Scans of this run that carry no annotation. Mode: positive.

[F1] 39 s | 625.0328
(269.9345) 0.026; (331.9526) 0.034; (351.9584) 0.023; (373.9647) 0.021; (393.9692) 0.038; (413.9770) 0.033; (415.9700) 0.029; (455.9884) 0.045; (475.9906) 0.048; (477.9876) 0.076; (540.0057) 0.161; (541.0099) 0.043; (558.0142) 0.071; (622.0283) 1.000; (623.0307) 0.375

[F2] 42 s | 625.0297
(291.9392) 0.020; (329.9589) 0.021; (331.9516) 0.031; (351.9588) 0.026; (393.9718) 0.050; (413.9754) 0.024; (415.9719) 0.043; (455.9846) 0.040; (475.9907) 0.045; (477.9883) 0.057; (540.0058) 0.172; (541.0070) 0.031; (558.0162) 0.044; (559.0180) 0.022; (622.0286) 1.000; (623.0300) 0.311

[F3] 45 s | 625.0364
(331.9541) 0.045; (351.9595) 0.027; (393.9709) 0.046; (413.9777) 0.027; (415.9730) 0.026; (455.9871) 0.040; (475.9928) 0.044; (477.9886) 0.085; (540.0061) 0.173; (541.0060) 0.058; (558.0163) 0.053; (622.0289) 1.000; (623.0309) 0.355

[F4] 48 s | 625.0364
(331.9525) 0.035; (351.9611) 0.022; (393.9713) 0.049; (413.9769) 0.038; (415.9724) 0.048; (455.9854) 0.028; (457.9797) 0.031; (475.9929) 0.050; (477.9876) 0.086; (540.0065) 0.175; (541.0071) 0.038; (558.0179) 0.061; (622.0286) 1.000; (623.0312) 0.359

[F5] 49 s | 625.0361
(291.9402) 0.020; (331.9513) 0.032; (351.9592) 0.030; (393.9692) 0.057; (413.9762) 0.026; (415.9724) 0.036; (455.9852) 0.042; (475.9938) 0.043; (477.9887) 0.091; (478.9902) 0.021; (540.0046) 0.184; (541.0066) 0.045; (558.0172) 0.054; (622.0287) 1.000; (623.0311) 0.436

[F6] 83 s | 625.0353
(289.9431) 0.028; (351.9591) 0.026; (393.9691) 0.053; (413.9745) 0.029; (415.9746) 0.023; (455.9867) 0.035; (475.9926) 0.058; (477.9888) 0.063; (478.9913) 0.026; (540.0052) 0.157; (541.0056) 0.050; (558.0159) 0.043; (622.0281) 1.000; (623.0316) 0.346

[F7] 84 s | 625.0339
(289.9402) 0.022; (331.9538) 0.026; (351.9588) 0.022; (393.9702) 0.055; (413.9770) 0.035; (415.9713) 0.023; (455.9859) 0.039; (475.9933) 0.041; (477.9883) 0.050; (540.0051) 0.146; (541.0081) 0.043; (558.0167) 0.068; (559.0186) 0.022; (622.0284) 1.000; (623.0311) 0.392

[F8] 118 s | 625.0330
(329.9590) 0.022; (331.9529) 0.031; (351.9603) 0.024; (353.9572) 0.021; (393.9691) 0.074; (413.9751) 0.028; (415.9713) 0.040; (455.9841) 0.038; (475.9905) 0.035; (477.9881) 0.079; (478.9893) 0.024; (540.0050) 0.183; (541.0092) 0.067; (558.0155) 0.058; (622.0286) 1.000; (623.0313) 0.393

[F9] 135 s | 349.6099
(139.0515) 0.775; (153.0574) 0.725; (154.0649) 0.900; (263.2390) 0.925; (269.0734) 0.825; (280.9857) 0.800; (348.0235) 1.000

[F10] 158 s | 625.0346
(289.9436) 0.021; (331.9515) 0.030; (351.9616) 0.022; (393.9700) 0.036; (413.9773) 0.031; (415.9723) 0.034; (455.9860) 0.039; (475.9941) 0.051; (477.9885) 0.075; (478.9921) 0.021; (540.0050) 0.159; (541.0079) 0.042; (558.0157) 0.058; (622.0283) 1.000; (623.0314) 0.356

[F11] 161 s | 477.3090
(87.0427) 0.150; (89.0604) 0.792; (89.0974) 0.038; (90.0628) 0.066; (91.0774) 0.044; (107.0736) 0.033; (117.0907) 0.065; (131.0692) 0.040; (132.0753) 0.034; (133.0856) 1.000; (134.0890) 0.194; (134.1500) 0.036; (135.0881) 0.043; (152.1074) 0.043; (175.1020) 0.034; (176.1022) 0.034; (177.1111) 0.349; (178.1142) 0.140; (183.9844) 0.038; (204.9721) 0.036; (221.1394) 0.049; (239.1485) 0.071; (240.1578) 0.031; (249.1264) 0.048; (278.0026) 0.035; (283.1745) 0.074; (284.0987) 0.034; (309.1863) 0.037; (327.1989) 0.077; (353.2291) 0.063; (375.2090) 0.045; (397.2390) 0.040; (416.2634) 0.056; (419.2322) 0.037; (459.2812) 0.109; (460.2887) 0.040

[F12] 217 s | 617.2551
(190.0271) 0.160; (237.9914) 0.186; (246.9324) 0.134; (254.8862) 0.170; (265.0935) 0.160; (268.9954) 0.160; (291.9427) 0.165; (292.9167) 0.139; (309.9665) 0.175; (329.9568) 0.119; (332.9581) 0.206; (347.9676) 0.155; (350.9447) 0.139; (351.9648) 0.160; (353.9554) 0.155; (372.9787) 0.165; (393.9702) 0.345; (411.9813) 0.160; (413.9649) 0.139; (455.9851) 0.206; (457.9782) 0.144; (475.9996) 0.294; (477.9891) 0.283; (494.0060) 0.134; (524.8401) 0.160; (540.0096) 1.000; (558.0141) 0.577; (617.2499) 0.706

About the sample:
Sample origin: Homo sapiens
MS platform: maXis
Time: lab visit
Extract: methanol 100%
Clinical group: transplant recipients, chronic illness
Material: axilla skin swab
Treatment: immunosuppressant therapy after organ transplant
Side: Left
Method: reverse phase C18, ESI positive, maXis Impact HD
Data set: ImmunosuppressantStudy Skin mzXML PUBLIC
